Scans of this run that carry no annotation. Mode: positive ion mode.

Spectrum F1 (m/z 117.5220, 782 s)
> 20 %: 94.945, 104.019.

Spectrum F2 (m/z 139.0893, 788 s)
> 20 %: 116.970, 139.086. 5–20 %: 97.076, 98.068, 115.968, 119.958, 122.022, 122.074.

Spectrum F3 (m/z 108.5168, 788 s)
> 20 %: 98.509, 99.513, 100.014, 108.516.

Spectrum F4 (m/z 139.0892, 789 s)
> 20 %: 99.053, 111.092, 116.970, 117.961, 121.075.

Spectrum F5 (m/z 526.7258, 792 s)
> 20 %: 190.901. 5–20 %: 154.984, 176.995, 185.086, 188.081, 191.900, 208.880, 208.909, 298.252, 313.263, 347.109, 356.839, 360.037, 388.782, 404.984, 488.709, 505.988, 523.603.

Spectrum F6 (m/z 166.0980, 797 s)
> 20 %: 124.086, 125.087, 166.098. 5–20 %: 80.952, 83.057, 93.067, 98.067, 123.094, 124.054, 125.068, 125.106, 139.077, 148.093, 151.047.

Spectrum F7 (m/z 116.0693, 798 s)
> 20 %: 74.938, 116.072. 5–20 %: 76.932, 92.945, 102.942.

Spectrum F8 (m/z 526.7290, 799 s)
> 20 %: 190.901, 192.903. 5–20 %: 90.978, 189.060, 191.085, 191.903, 208.908, 209.910, 220.937, 226.948, 226.982, 284.902, 357.097, 360.998, 361.092, 386.721, 480.869, 496.995.

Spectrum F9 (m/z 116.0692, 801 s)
> 20 %: 115.963, 116.070. 5–20 %: 115.085, 115.940, 116.052.

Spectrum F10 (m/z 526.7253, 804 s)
> 20 %: 190.900, 191.903. 5–20 %: 162.908, 184.885, 188.913, 194.960, 196.863, 208.912, 226.946, 232.920, 296.232, 355.141, 356.798, 358.078, 410.714, 460.977, 501.805, 523.595.

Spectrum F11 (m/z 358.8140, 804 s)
> 20 %: 186.042, 190.031, 190.079, 190.891, 192.942, 208.908, 257.112, 267.270, 288.089, 301.085, 302.071, 312.939, 316.127, 320.979, 326.724, 357.202, 357.227, 357.292.

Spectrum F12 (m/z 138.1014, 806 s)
> 20 %: 138.104. 5–20 %: 80.947, 98.071, 122.093, 126.965, 135.956.

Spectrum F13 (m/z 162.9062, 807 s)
> 20 %: 94.054, 117.980, 121.070, 122.082, 141.064.

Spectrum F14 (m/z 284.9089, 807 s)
> 20 %: 220.865, 233.906, 243.886, 261.893, 279.900. 5–20 %: 80.947, 107.962, 116.071, 116.971, 160.983, 192.871, 213.885, 215.893, 238.872, 259.892, 262.891, 263.881, 283.286.

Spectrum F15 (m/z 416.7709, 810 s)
> 20 %: 80.947, 190.901. 5–20 %: 82.945, 115.963, 149.079, 209.910, 248.857, 254.851, 274.929, 282.871, 334.168, 361.086, 373.964, 374.903, 404.112, 405.772, 414.177, 415.129.

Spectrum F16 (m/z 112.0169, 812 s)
> 20 %: 88.005, 97.009, 98.007, 106.014, 107.011. 5–20 %: 78.997, 89.002, 92.948, 96.967, 100.009, 109.016, 110.017, 112.018. ≤ 5 %: 109.845.

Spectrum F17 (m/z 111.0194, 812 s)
> 20 %: 88.003, 97.009, 106.013, 109.017. 5–20 %: 78.998, 89.002, 98.006, 100.014, 101.011, 107.011, 111.021. ≤ 5 %: 97.089, 100.947.

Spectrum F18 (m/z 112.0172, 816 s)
> 20 %: 88.004, 89.000, 97.008, 98.005, 106.014, 109.020. 5–20 %: 78.999, 84.052, 97.077, 100.011, 101.013, 105.993, 107.012, 112.016. ≤ 5 %: 97.094, 99.015.

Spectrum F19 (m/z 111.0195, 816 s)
> 20 %: 88.004, 97.008, 98.006, 106.012, 109.020. 5–20 %: 78.998, 79.995, 111.018. ≤ 5 %: 101.011.

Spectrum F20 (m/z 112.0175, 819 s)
> 20 %: 88.002, 97.008, 98.007, 106.016, 107.012, 109.019. 5–20 %: 84.082, 84.945, 84.994, 89.002, 99.023, 100.011, 102.853, 108.967, 109.118, 110.017. ≤ 5 %: 96.130.

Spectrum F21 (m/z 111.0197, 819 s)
> 20 %: 88.004, 97.010, 98.008, 106.014. 5–20 %: 79.001, 93.044, 96.875, 100.012, 107.013, 108.138, 109.019. ≤ 5 %: 96.950, 102.951.

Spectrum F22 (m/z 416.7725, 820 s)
> 20 %: 80.947, 82.942. 5–20 %: 180.845, 190.056, 190.902, 194.966, 208.914, 223.009, 240.977, 249.057, 301.149, 310.914, 339.770, 360.121, 389.067, 394.119, 414.944, 415.229.

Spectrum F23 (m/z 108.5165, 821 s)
> 20 %: 82.063, 93.045, 100.350, 108.520.

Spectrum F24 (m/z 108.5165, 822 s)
> 20 %: 93.057, 98.953, 106.013.

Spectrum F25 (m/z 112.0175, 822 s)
> 20 %: 88.003, 97.009, 98.007, 106.014, 107.012, 109.015. 5–20 %: 78.998, 87.040, 89.000, 99.004, 100.011, 101.012, 102.013, 112.018. ≤ 5 %: 82.056, 105.982, 107.041, 110.014.

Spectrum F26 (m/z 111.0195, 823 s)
> 20 %: 97.010, 106.013. 5–20 %: 81.054, 83.999, 88.002, 98.010, 98.974, 99.014, 100.014, 101.006, 102.958, 104.946, 107.010, 109.018, 111.021.

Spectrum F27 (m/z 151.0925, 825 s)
> 20 %: 151.089. 5–20 %: 81.040, 95.063, 111.068, 121.057, 121.957, 133.076, 133.926.

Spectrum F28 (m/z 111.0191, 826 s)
> 20 %: 88.003, 97.010, 106.014, 107.009. 5–20 %: 78.996, 83.992, 88.999, 109.015, 111.023.

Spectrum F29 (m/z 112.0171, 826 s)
> 20 %: 88.004, 97.009, 106.014, 107.010, 109.019, 110.012. 5–20 %: 74.937, 89.001, 98.006, 98.998, 102.961, 107.117. ≤ 5 %: 79.998, 101.951, 110.071, 112.019.

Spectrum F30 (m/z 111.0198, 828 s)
> 20 %: 88.004, 97.010, 106.013. 5–20 %: 78.985, 79.000, 89.003, 97.988, 98.007, 100.945, 101.010, 106.861, 107.013, 109.018, 111.021. ≤ 5 %: 92.901, 96.944.

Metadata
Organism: Citrus sinensis
Mass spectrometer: maXis 4G
Preparation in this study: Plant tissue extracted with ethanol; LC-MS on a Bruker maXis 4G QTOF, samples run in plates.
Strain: Valencia
Material: Leaf
Hlb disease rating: 5
Genotype: rootstock: Swingle
Study: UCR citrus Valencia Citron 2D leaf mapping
